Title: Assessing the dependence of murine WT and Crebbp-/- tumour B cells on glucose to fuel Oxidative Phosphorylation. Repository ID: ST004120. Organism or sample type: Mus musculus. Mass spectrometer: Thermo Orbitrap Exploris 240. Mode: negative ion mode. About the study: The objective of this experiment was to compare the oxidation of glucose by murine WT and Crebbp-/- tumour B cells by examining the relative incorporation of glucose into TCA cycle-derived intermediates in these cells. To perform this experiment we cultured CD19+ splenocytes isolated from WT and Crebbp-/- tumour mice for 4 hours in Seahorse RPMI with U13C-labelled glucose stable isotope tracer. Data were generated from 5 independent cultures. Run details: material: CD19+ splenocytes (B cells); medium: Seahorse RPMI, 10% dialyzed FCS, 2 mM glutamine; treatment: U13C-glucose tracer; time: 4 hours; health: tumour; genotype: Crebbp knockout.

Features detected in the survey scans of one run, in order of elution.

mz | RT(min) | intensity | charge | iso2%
224.028 | 6.88 | 4.3e4 | - | -
185.112 | 6.88 | 4.0e4 | - | -
357.197 | 6.89 | 1.8e5 | - | -
141.056 | 6.89 | 4.5e4 | - | -
151.040 | 6.89 | 3.9e4 | - | -
268.071 | 6.92 | 6.2e4 | - | -
168.050 | 6.94 | 4.1e5 | - | -
421.168 | 6.94 | 1.9e5 | - | -
366.035 | 6.94 | 6.5e4 | - | -
380.186 | 6.94 | 3.8e4 | - | -
392.032 | 6.95 | 4.6e4 | - | -
356.101 | 6.95 | 4.2e4 | - | -
378.146 | 6.97 | 1.0e5 | - | -
166.058 | 6.97 | 6.5e4 | - | -
633.260 | 6.97 | 5.6e4 | - | -
80.012 | 6.97 | 4.3e4 | - | -
240.022 | 6.97 | 4.1e4 | - | -
262.145 | 6.97 | 3.7e4 | - | -
181.072 | 6.98 | 5.3e5 | 1 | -
290.029 | 6.98 | 1.4e5 | - | -
410.042 | 6.98 | 6.6e4 | - | -
443.150 | 6.98 | 4.3e4 | - | -
363.023 | 6.98 | 4.2e4 | - | -
154.947 | 7.00 | 1.8e5 | - | -
381.203 | 7.00 | 1.5e5 | - | -
527.133 | 7.00 | 7.0e4 | - | -
357.094 | 7.00 | 4.7e4 | - | -
298.914 | 7.00 | 4.6e4 | - | -
168.059 | 7.00 | 4.4e4 | - | -
350.095 | 7.00 | 4.0e4 | - | -
206.047 | 7.02 | 6.0e5 | 1 | -
169.098 | 7.02 | 5.4e5 | - | -
355.098 | 7.02 | 3.9e5 | - | -
165.058 | 7.02 | 1.0e5 | - | -
174.955 | 7.02 | 7.7e4 | - | -
395.090 | 7.02 | 6.2e4 | - | -
491.991 | 7.02 | 5.1e4 | - | -
122.968 | 7.02 | 4.8e4 | - | -
195.906 | 7.02 | 4.4e4 | - | -
351.177 | 7.02 | 4.4e4 | - | -
266.038 | 7.02 | 3.7e4 | - | -
250.037 | 7.03 | 2.1e5 | - | -
632.256 | 7.03 | 2.1e5 | - | -
272.019 | 7.03 | 1.4e5 | - | -
312.011 | 7.03 | 1.0e5 | - | -
379.138 | 7.03 | 7.5e4 | - | -
505.151 | 7.03 | 5.5e4 | - | -
843.344 | 7.03 | 4.4e4 | - | -
167.052 | 7.03 | 4.3e4 | - | -
220.936 | 7.03 | 3.7e4 | - | -
239.140 | 7.05 | 2.6e5 | - | -
254.015 | 7.05 | 2.2e5 | - | -
343.063 | 7.05 | 1.2e5 | - | -
173.958 | 7.05 | 1.1e5 | - | -
167.054 | 7.05 | 8.4e4 | - | -
470.009 | 7.05 | 8.3e4 | - | -
235.954 | 7.05 | 6.1e4 | - | -
610.212 | 7.05 | 4.0e4 | - | -
154.051 | 7.05 | 3.7e4 | - | -
166.050 | 7.06 | 6.5e4 | - | -
654.239 | 7.06 | 5.7e4 | - | -
328.155 | 7.06 | 4.7e4 | - | -
167.058 | 7.08 | 4.9e5 | - | -
118.051 | 7.08 | 3.9e5 | - | -
399.124 | 7.08 | 7.5e4 | - | -
172.000 | 7.09 | 3.8e4 | - | -
95.976 | 7.09 | 3.8e4 | - | -
166.050 | 7.11 | 6.3e4 | - | -
253.086 | 7.12 | 3.9e4 | - | -
211.001 | 7.14 | 6.0e4 | - | -
300.130 | 7.14 | 5.4e4 | - | -
306.150 | 7.16 | 1.3e5 | - | -
381.161 | 7.16 | 8.4e4 | - | -
292.067 | 7.17 | 1.6e5 | - | -
216.018 | 7.17 | 7.9e4 | - | -
293.016 | 7.17 | 4.8e4 | - | -
537.203 | 7.17 | 4.7e4 | - | -
134.047 | 7.17 | 4.0e4 | - | -
312.120 | 7.17 | 3.8e4 | - | -
125.036 | 7.17 | 3.7e4 | - | -
165.019 | 7.19 | 6.0e5 | 1 | -
292.016 | 7.19 | 4.3e5 | - | -
310.078 | 7.19 | 3.1e5 | 1 | -
303.131 | 7.19 | 2.6e5 | - | -
329.139 | 7.19 | 2.1e5 | - | -
307.095 | 7.19 | 2.0e5 | 1 | -
72.009 | 7.19 | 9.8e4 | - | -
366.162 | 7.19 | 8.2e4 | - | -
329.076 | 7.19 | 6.5e4 | - | -
298.114 | 7.19 | 5.2e4 | - | -
172.993 | 7.19 | 5.2e4 | - | -
247.104 | 7.19 | 4.8e4 | - | -
562.208 | 7.19 | 4.4e4 | - | -
74.025 | 7.20 | 2.7e5 | - | -
259.091 | 7.20 | 1.2e5 | - | -
308.057 | 7.20 | 1.2e5 | - | -
76.988 | 7.20 | 8.3e4 | - | -
540.227 | 7.20 | 7.6e4 | - | -
358.135 | 7.20 | 5.2e4 | - | -
202.061 | 7.20 | 5.0e4 | - | -
